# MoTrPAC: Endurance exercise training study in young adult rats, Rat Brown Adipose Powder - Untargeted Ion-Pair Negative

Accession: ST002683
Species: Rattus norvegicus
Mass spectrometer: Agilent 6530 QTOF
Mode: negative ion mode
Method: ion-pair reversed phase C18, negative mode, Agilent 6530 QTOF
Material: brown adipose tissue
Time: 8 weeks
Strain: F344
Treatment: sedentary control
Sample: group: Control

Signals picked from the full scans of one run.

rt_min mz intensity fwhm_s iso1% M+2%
4.68 351.133 1.3e4 5 20 -
4.70 164.072 1.8e4 6 12 -
4.96 428.027 2.0e4 10 16 -
4.98 547.121 8.0e4 10 19 5
4.98 487.100 6.7e4 10 19 4
4.98 569.103 1.4e4 11 23 -
4.98 975.207 1.3e4 8 38 12
5.00 605.036 2.0e4 12 32 -
5.18 425.081 3.5e4 8 31 16
5.25 980.018 3.4e5 4 23 -
5.25 1037.931 5.5e4 4 28 11
5.25 1051.947 3.0e4 4 - -
5.25 1079.941 1.6e4 4 34 -
5.26 291.989 1.2e4 75 - -
5.31 445.053 1.5e5 8 16 4
5.31 891.113 1.4e4 7 34 12
5.31 467.035 1.3e4 8 24 -
5.34 679.194 1.3e4 7 35 -
5.38 333.059 6.4e4 6 11 3
5.51 841.247 1.2e4 11 31 27
5.54 273.039 2.0e5 5 7 3
5.54 547.084 1.8e5 5 16 5
5.54 372.964 4.5e4 5 23 -
5.54 843.111 3.1e4 5 24 -
5.54 569.066 2.5e4 5 19 -
5.54 599.995 1.9e4 5 20 -
5.54 355.042 1.4e4 7 13 -
5.54 445.992 1.2e4 5 18 -
5.61 158.939 1.8e4 13 15 -
5.69 173.009 9.2e4 7 9 -
5.69 142.999 3.9e4 7 8 -
5.69 435.958 3.0e4 7 16 8
5.69 347.026 2.7e4 7 16 -
5.69 129.020 1.9e4 7 - -
5.69 112.988 1.4e4 7 - -
5.69 417.948 1.3e4 7 17 -
5.71 440.106 7.8e4 6 20 4
5.71 134.047 6.7e4 6 12 -
5.71 326.111 4.5e4 6 14 -
5.71 266.090 2.4e4 6 17 -
5.71 511.028 2.3e4 6 26 7
5.71 99.009 1.4e4 6 - -
5.71 493.018 1.2e4 7 25 -
5.73 439.043 1.1e4 7 19 -
5.86 310.203 2.0e4 4 18 -
5.86 59.015 1.6e4 5 - -
5.89 245.044 1.3e5 5 6 3
5.89 491.094 4.2e4 4 14 -
5.89 344.969 1.5e4 4 - -
5.89 554.150 1.3e4 4 23 -
5.91 465.969 1.2e4 4 26 8
5.93 298.025 4.5e4 5 11 6
5.93 191.021 2.6e4 10 9 -
5.93 147.031 1.2e4 8 7 -
5.93 316.035 1.2e4 5 - -
5.94 639.766 3.0e4 4 - -
5.94 541.789 2.0e4 4 - -
5.94 443.813 1.4e4 4 - -
5.94 582.068 1.2e4 5 - -
5.96 194.948 8.9e4 7 - -
5.96 96.971 7.3e4 7 - -
5.96 176.937 4.0e4 6 - -
5.96 78.960 2.4e4 7 - -
5.96 390.901 2.0e4 6 - -
5.98 292.924 3.6e4 6 - -
5.98 314.906 2.5e4 7 - -
5.98 526.825 1.7e4 8 - -
5.99 412.883 2.1e4 7 - -
5.99 630.818 1.6e4 6 - -
5.99 624.802 1.5e4 8 - -
5.99 532.842 1.5e4 8 - -
6.01 744.760 1.4e4 7 - -
6.06 134.895 1.4e5 15 - -
6.06 136.892 5.0e4 15 - -
6.06 135.895 1.8e4 15 - -
6.33 259.022 2.7e4 6 7 3
6.36 519.052 2.2e4 5 16 7
6.43 307.035 1.5e4 9 12 7
6.44 89.025 2.3e4 12 - -
6.44 201.038 2.1e4 7 9 -
6.44 419.049 1.2e4 6 11 6
6.51 287.052 1.5e4 6 12 -
6.53 217.003 2.0e4 14 10 -
6.58 289.033 1.9e4 7 10 6
6.61 265.042 1.8e4 6 - -
6.63 96.970 1.9e4 8 - -
6.64 203.083 6.1e4 6 14 20
6.64 116.929 2.8e4 12 12 5
6.64 285.086 1.8e4 6 15 30
6.64 361.072 1.5e4 7 24 26
6.64 429.154 1.4e4 5 27 45
6.64 443.075 1.2e4 7 19 26
6.66 130.944 1.2e4 13 18 14
6.69 350.978 1.5e4 5 - -
6.71 462.977 2.3e4 8 10 -
6.71 386.985 1.4e4 9 - -
6.71 253.010 1.3e4 10 - -
6.73 558.999 1.9e4 9 - -
6.74 365.003 9.9e4 9 8 -
6.74 731.012 3.1e4 8 17 9
6.74 270.932 1.8e4 13 16 -
6.74 918.992 1.3e4 8 22 14
6.76 343.021 1.3e6 6 7 3
6.76 171.007 5.7e5 6 4 2
6.76 537.016 1.8e5 6 11 4
6.76 709.030 1.3e5 6 15 7
6.76 78.960 7.1e4 6 - -
6.76 515.034 6.4e4 5 11 5
6.76 903.026 6.4e4 6 18 7
6.76 897.008 3.5e4 6 16 9
6.76 1091.004 3.4e4 6 30 12
6.76 1069.022 2.5e4 4 25 12
6.76 1097.020 2.3e4 6 26 11
6.76 1075.038 2.1e4 6 24 12
6.76 552.984 1.7e4 8 - -
6.76 724.996 1.7e4 6 18 12
6.76 440.990 1.7e4 8 15 -
6.76 914.981 1.5e4 5 17 42
6.76 472.063 1.3e4 6 - -
6.76 1108.977 1.2e4 6 26 56
6.76 398.941 1.2e4 7 9 42
6.76 570.954 1.2e4 7 13 49
6.76 742.968 1.2e4 6 23 44
6.83 297.036 4.9e4 5 9 -
6.83 103.040 1.9e4 5 - -
6.83 330.974 1.6e4 6 12 44
6.83 491.031 1.3e4 5 - -
6.83 485.015 1.2e4 6 15 -
6.84 423.063 1.5e4 4 - -
6.84 417.048 1.4e4 6 13 -
6.84 229.070 1.2e4 5 - -
6.89 306.077 2.5e5 5 14 5
6.89 478.090 6.2e4 6 19 8
6.89 80.917 3.9e4 5 - -
6.89 500.072 3.0e4 6 20 11
6.89 78.919 2.9e4 4 - -
6.89 635.142 2.1e4 5 27 -
6.89 300.047 1.4e4 16 15 -
6.91 473.101 3.9e4 5 21 13
6.91 328.059 3.7e4 6 16 6
6.91 730.113 1.6e4 6 29 16
6.91 406.004 1.3e4 6 - -
6.91 404.046 1.3e4 6 15 -
6.92 166.018 1.0e5 6 6 6
6.92 423.029 2.2e4 11 19 -
6.92 495.084 1.1e4 5 17 -
6.97 288.120 2.0e4 5 17 -
7.01 980.017 2.7e5 3 22 5
7.01 982.991 1.1e5 3 22 5
7.01 1051.946 3.0e4 3 33 -
7.01 955.972 2.5e4 3 - -
7.01 1037.931 2.4e4 3 - -
7.11 217.004 2.7e4 14 - -
7.11 116.929 1.4e4 16 15 -
7.11 299.007 1.2e4 14 15 -
7.12 146.967 1.9e4 12 - -
7.12 130.945 1.4e4 16 16 -
7.12 141.018 1.2e4 13 - -
7.12 422.999 1.1e4 5 - -
7.16 319.044 1.4e4 12 12 -
7.16 644.039 1.2e4 3 28 -
7.16 747.080 1.1e4 4 28 -
7.17 834.116 2.8e4 9 34 8
7.17 1005.148 2.3e4 10 - -
7.17 982.152 1.5e4 9 - -
7.17 612.070 1.3e4 10 49 -
7.21 662.103 1.3e6 8 27 6
7.21 540.055 7.5e5 9 20 4
7.21 993.657 2.6e5 7 79 -
7.21 662.604 6.5e4 7 - -
7.21 932.633 2.6e4 7 34 5
7.21 601.078 2.2e4 7 47 -
7.21 933.134 1.5e4 7 61 -
7.26 760.077 6.5e4 10 26 -
7.26 684.084 3.7e4 10 26 8
7.26 1004.647 2.4e4 10 42 5
7.26 762.029 2.2e4 10 38 -
7.27 744.104 4.2e4 11 30 8
7.27 725.097 2.7e4 12 28 10
7.27 562.036 1.8e4 11 20 5
7.27 644.038 1.4e4 5 20 -
7.29 747.080 1.7e4 7 28 10
7.32 985.153 2.5e4 6 38 15
7.32 1007.135 1.5e4 6 41 -
7.34 322.045 5.1e4 8 12 4
7.37 146.966 3.0e4 14 - -
7.44 116.929 1.5e4 10 - -
7.44 422.999 1.4e4 9 15 -
7.44 234.976 1.2e4 32 - -
7.46 299.007 1.6e4 11 9 -
7.46 381.010 1.5e4 10 - -
7.56 350.110 1.7e4 6 15 -
7.67 146.966 3.1e4 20 - -
7.67 423.000 1.4e4 14 - -
7.67 214.182 1.3e4 20 - -
7.69 217.004 3.0e4 17 11 3
7.71 141.017 1.8e4 15 - -
7.72 130.945 1.9e4 27 - -
7.81 61.989 1.7e4 41 - -
7.89 493.026 3.4e4 6 17 -
7.91 323.029 5.3e5 6 12 3
7.91 647.065 5.1e5 6 22 6
7.91 971.100 8.0e4 5 34 11
7.91 408.006 7.3e4 6 12 3
7.91 669.046 5.7e4 6 24 -
7.91 345.010 4.3e4 7 12 -
7.91 993.081 4.2e4 6 38 14
7.91 1015.063 2.1e4 6 34 13
7.91 422.954 2.0e4 6 - -
7.91 420.999 2.0e4 7 - -
7.91 405.031 1.7e4 6 14 -
7.91 754.023 1.3e4 6 24 9
7.91 982.990 1.2e4 13 - -
8.01 671.028 4.1e4 5 25 8
8.01 686.038 2.9e4 7 26 6
8.02 347.016 2.6e5 6 13 3
8.02 695.038 1.0e5 5 23 6
8.02 1058.070 4.1e4 6 38 14
8.02 1080.050 2.0e4 6 - -
8.02 431.987 1.5e4 7 16 -
8.02 410.007 1.2e4 6 19 -
8.04 362.026 3.3e5 6 13 3
8.04 710.048 2.4e5 6 24 6
8.04 725.058 1.7e5 6 25 7
8.04 1073.080 7.2e4 6 41 14
8.04 1095.060 3.2e4 6 42 18
8.04 348.062 2.9e4 6 17 -
8.04 732.028 2.4e4 6 30 10
8.06 1088.090 4.0e4 5 40 13
8.06 747.038 2.7e4 6 31 9
8.06 446.997 2.1e4 6 17 7
8.06 1110.069 1.7e4 5 51 20
8.06 384.006 1.2e4 6 17 -
8.36 61.989 2.4e4 18 - -
8.45 335.065 1.7e4 5 16 -
8.49 682.127 1.4e4 5 27 -
8.50 431.034 7.4e4 13 - -
8.52 1062.165 1.3e5 8 39 12
8.52 715.101 1.0e5 11 27 7
8.52 409.052 7.0e4 8 13 3
8.52 428.059 5.7e4 11 17 4
8.54 693.120 2.7e6 7 23 6
8.54 346.056 2.0e6 7 12 2
8.54 1040.184 1.0e6 7 41 12
8.54 444.029 1.4e4 11 21 -
8.54 708.138 1.4e4 7 - -
8.55 565.167 1.7e5 6 24 4
8.55 445.982 8.7e4 8 24 8
8.55 218.104 4.1e4 6 12 -
8.55 437.215 2.8e4 4 20 -
8.55 587.150 1.9e4 6 28 -
8.55 318.029 1.5e4 7 22 -
8.57 281.100 1.7e4 6 12 -
8.57 1078.134 1.6e4 10 40 -
8.59 1084.146 2.5e4 11 - -
8.62 800.078 1.2e4 10 32 -
8.64 656.176 2.2e4 6 24 12
8.65 309.113 1.0e5 6 13 5
8.65 394.090 1.3e4 6 17 -
8.65 410.044 1.2e4 5 - -
8.69 982.992 5.3e5 3 21 4
8.69 980.017 2.6e5 3 23 5
8.69 1051.947 1.7e4 3 - -
8.80 146.966 1.5e4 24 - -
8.99 328.046 1.2e4 5 12 -
9.02 649.095 1.6e4 12 27 19
9.04 633.127 1.3e5 10 26 14
9.04 958.208 2.2e4 11 43 27
9.05 711.071 1.3e4 9 40 23
9.07 611.146 2.9e6 7 25 13
9.12 661.127 2.6e4 6 26 20
9.12 395.088 2.4e4 6 21 8
9.12 1166.275 1.2e4 5 61 38
9.14 554.124 9.7e4 6 25 13
9.14 655.109 1.7e4 13 28 -
9.15 485.102 1.3e4 6 21 10
9.17 257.028 1.7e4 5 - -
9.24 629.135 2.5e4 6 23 8
9.24 822.180 1.6e4 7 34 -
9.24 304.061 1.5e4 6 17 -
9.24 341.085 1.3e4 6 17 10
9.25 564.064 1.2e4 7 - -
9.27 399.047 1.4e4 6 13 -
9.30 146.966 1.7e4 15 - -
9.32 613.141 3.3e5 5 23 6
9.32 698.117 3.5e4 5 21 7
9.32 635.123 1.1e4 5 29 -
9.35 604.070 1.6e5 5 22 -
9.35 626.051 1.1e4 5 17 -
9.37 587.029 3.3e4 7 20 6
9.37 643.117 2.6e4 6 24 18
9.39 565.048 3.7e5 6 18 5
9.39 1131.101 1.3e4 5 37 17
9.40 1172.128 7.0e4 5 39 15
9.40 1194.110 2.9e4 6 39 16
9.42 606.075 2.0e6 6 19 5
9.42 628.056 1.2e5 7 20 6
9.44 691.052 1.2e4 8 24 10
9.45 713.034 2.0e4 8 23 -
9.47 535.038 4.1e4 6 15 5
9.49 386.034 3.0e4 6 14 12
9.54 146.966 1.7e4 21 - -
9.55 588.075 7.1e4 6 20 7
9.59 467.091 3.4e4 6 32 12
9.60 618.086 2.8e4 6 26 8
9.65 643.042 3.9e4 6 21 8
9.65 665.024 1.4e4 6 - -
9.67 558.065 4.9e5 6 19 5
9.67 1117.136 4.2e4 5 41 16
9.67 1139.117 3.3e4 6 39 15
9.67 580.047 2.8e4 6 18 6
9.67 665.066 2.2e4 6 26 10
9.67 1161.099 1.4e4 6 41 18
9.69 788.067 1.5e4 5 34 12
9.70 1001.088 1.5e4 5 29 12
9.70 590.090 1.2e4 8 23 -
9.72 442.017 3.5e4 7 13 -
9.74 402.996 3.6e4 6 11 4
9.79 827.046 1.6e4 5 36 9
9.79 764.051 1.5e4 4 30 -
9.80 742.069 3.1e5 5 26 6
9.80 357.090 4.3e4 6 15 7
9.80 620.021 3.2e4 6 22 -
9.82 840.037 9.7e4 4 27 12
9.82 938.004 1.8e4 4 26 -
9.82 862.018 1.7e4 5 24 18
9.82 96.961 1.6e4 6 - -
9.82 959.985 1.4e4 4 - -
9.85 762.085 8.6e4 5 27 -
9.85 784.067 4.8e4 5 26 11
9.85 882.034 1.7e4 4 31 -
9.85 194.928 1.2e4 6 - -
9.89 664.118 2.2e6 6 25 6
9.89 686.100 9.8e4 6 25 6
9.89 696.144 1.3e4 13 30 8
9.92 1091.148 1.5e5 5 39 12
9.92 1113.129 4.9e4 5 43 14
9.94 572.081 1.3e5 6 18 4
9.94 542.070 3.1e4 6 16 5
9.95 426.023 5.0e5 6 12 3
9.95 853.052 1.4e5 6 29 7
9.95 875.034 4.8e4 6 27 8
9.95 511.000 4.4e4 7 13 3
9.95 448.004 2.4e4 6 15 -
9.95 999.110 1.8e4 5 35 15
9.95 897.016 1.5e4 5 24 8
10.07 1089.186 1.1e4 6 43 20
10.08 662.157 3.0e5 6 29 15
10.08 684.139 4.3e4 6 30 15
10.12 916.213 3.5e4 6 35 20
10.12 493.107 1.6e4 6 21 13
10.20 942.248 2.2e4 6 41 15
10.20 455.097 2.2e4 5 20 4
10.40 982.991 5.1e5 3 20 4
10.40 980.016 2.5e5 3 23 5
10.53 146.966 2.2e4 34 - -
10.55 515.089 1.3e4 5 24 -
10.57 408.130 2.2e5 6 22 -
10.57 345.135 9.3e4 6 23 -
10.57 691.276 7.8e4 5 47 12
10.57 61.989 3.8e4 7 - -
10.57 445.060 3.4e4 6 29 12
10.57 430.112 2.7e4 6 24 -
10.57 427.138 1.3e4 6 33 -
10.62 443.126 1.5e4 6 17 -
10.62 410.145 1.2e4 4 - -
10.63 707.969 1.8e4 5 22 -
10.65 579.028 6.4e5 6 17 5
10.65 601.009 9.8e4 6 19 6
10.65 1181.043 4.5e4 4 36 13
10.65 1159.060 3.4e4 4 34 15
10.65 622.991 3.0e4 6 19 8
10.65 685.987 1.9e4 6 20 -
10.68 686.142 6.7e4 6 28 11
10.73 784.152 1.0e6 6 35 9
10.73 991.210 2.2e5 9 40 19
10.73 806.132 7.6e4 9 32 8
10.73 1013.191 3.5e4 9 42 22
10.73 869.127 2.4e4 9 38 11
10.73 495.102 2.2e4 5 40 -
10.77 891.109 1.8e4 9 36 -
10.90 744.085 1.7e5 6 24 7
10.90 766.066 3.1e4 7 27 8
10.90 728.153 2.4e4 6 32 11
10.92 505.989 1.2e5 8 14 4
10.92 527.971 2.6e4 10 14 6
10.97 885.112 2.0e4 6 44 22
11.05 748.114 1.6e4 6 30 -
11.10 146.966 1.6e4 18 - -
11.22 130.944 3.1e4 9 15 -
11.23 800.144 1.4e4 6 34 10
11.23 132.924 1.2e4 10 - -
11.25 61.989 6.2e5 10 - -
11.25 326.194 2.9e5 10 14 3
11.25 124.984 2.0e5 10 1 2
11.25 1124.087 2.2e4 14 41 21
11.28 1137.119 1.3e4 12 41 24
11.30 1071.178 8.7e5 6 44 21
11.32 535.085 1.4e5 7 37 -
11.32 1071.679 5.0e4 4 30 -
